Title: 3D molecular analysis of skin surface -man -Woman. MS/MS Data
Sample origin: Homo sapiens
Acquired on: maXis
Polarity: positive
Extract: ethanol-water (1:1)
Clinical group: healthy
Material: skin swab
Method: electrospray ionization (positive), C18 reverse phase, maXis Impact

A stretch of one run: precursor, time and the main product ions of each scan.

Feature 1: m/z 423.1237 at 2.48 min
masses: [111.108, 139.040, 163.047, 165.056, 181.934, 187.011, 214.085, 216.914, 223.092, 225.109, 232.070, 237.053, 263.200, 267.099, 273.076, 291.091, 292.079, 295.186, 300.017, 313.208, 331.216, 338.211]
heights: [27, 27, 38, 26, 29, 29, 35, 29, 35, 32, 38, 35, 29, 34, 26, 100, 26, 26, 29, 29, 28, 38]

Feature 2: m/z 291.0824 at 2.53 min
masses: [105.075, 123.042, 123.068, 124.048, 125.873, 139.040, 146.165, 147.045, 163.111, 163.956, 165.055, 179.076, 191.086, 205.090, 207.070, 231.067, 241.976, 249.076, 250.209, 272.936, 289.141, 289.192]
heights: [41, 100, 35, 61, 29, 82, 40, 34, 29, 43, 65, 29, 37, 28, 46, 33, 38, 54, 32, 29, 32, 36]

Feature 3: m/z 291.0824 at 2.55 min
masses: [96.937, 115.053, 115.961, 119.050, 123.046, 124.050, 134.857, 139.039, 147.041, 151.113, 165.055, 177.049, 193.988, 207.065, 229.068, 234.937, 242.025, 249.177, 269.187, 273.072, 279.123, 289.296]
heights: [29, 22, 37, 33, 60, 31, 23, 100, 54, 26, 22, 25, 32, 59, 30, 25, 32, 23, 23, 32, 37, 26]

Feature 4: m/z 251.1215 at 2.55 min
masses: [111.079, 137.052, 192.798, 209.114, 211.090, 211.980, 217.095, 219.044, 221.010, 230.000, 243.100, 245.958, 249.116, 249.146, 251.125]
heights: [32, 26, 12, 24, 25, 33, 20, 31, 22, 18, 28, 22, 27, 21, 100]

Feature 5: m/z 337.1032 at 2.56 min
masses: [80.078, 106.038, 118.062, 195.123, 213.137, 225.097, 233.159, 244.997, 254.979, 281.058, 321.311, 333.818, 337.100]
heights: [18, 13, 15, 17, 18, 13, 16, 13, 15, 9, 19, 10, 100]

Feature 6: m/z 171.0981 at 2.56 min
masses: [109.101, 125.054, 125.989, 134.952, 149.982, 155.068, 156.115, 169.051, 171.099]
heights: [58, 23, 26, 40, 21, 25, 22, 9, 100]

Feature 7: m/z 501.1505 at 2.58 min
masses: [153.993, 210.208, 211.098, 223.091, 235.108, 243.109, 287.977, 317.097, 406.172, 451.076, 463.260, 501.157]
heights: [46, 29, 38, 31, 36, 28, 23, 27, 35, 13, 34, 100]

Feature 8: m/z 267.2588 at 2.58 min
masses: [121.100, 153.019, 153.951, 231.090, 231.139, 245.087, 249.110, 250.123, 265.068, 265.101, 265.140, 265.171]
heights: [52, 32, 77, 58, 53, 51, 99, 37, 42, 100, 77, 70]

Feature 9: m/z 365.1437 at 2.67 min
masses: [175.978, 201.006, 237.124, 243.091, 284.942, 293.165, 294.943, 299.132, 303.058, 311.055, 339.068, 345.064, 347.308, 348.177, 355.164]
heights: [70, 65, 85, 65, 63, 22, 56, 69, 57, 100, 65, 96, 52, 57, 70]

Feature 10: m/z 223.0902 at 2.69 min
masses: [82.069, 99.085, 105.036, 111.035, 113.984, 121.096, 123.046, 137.097, 141.958, 148.923, 155.115, 159.094, 168.107, 174.871, 183.034, 191.006, 203.130, 206.117, 207.151, 221.083, 221.113, 221.238]
heights: [39, 72, 70, 58, 73, 63, 75, 61, 58, 58, 51, 68, 45, 49, 77, 79, 38, 55, 100, 42, 46, 44]

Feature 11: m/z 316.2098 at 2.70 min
masses: [123.064, 125.059, 149.057, 150.065, 151.061, 152.044, 153.059, 167.072, 171.119, 182.055, 191.069, 197.049, 209.076, 216.134, 217.127, 219.141, 253.117, 257.237, 258.068, 270.102, 280.231, 316.210]
heights: [22, 25, 15, 20, 25, 24, 18, 21, 23, 18, 16, 24, 20, 20, 16, 18, 16, 16, 16, 19, 21, 100]

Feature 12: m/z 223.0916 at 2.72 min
masses: [102.101, 106.063, 109.099, 129.068, 134.850, 135.948, 141.949, 165.059, 167.111, 186.152, 188.112, 189.088, 206.123, 208.068, 221.092, 223.094]
heights: [34, 25, 35, 28, 5, 34, 28, 27, 32, 9, 38, 37, 33, 31, 29, 100]
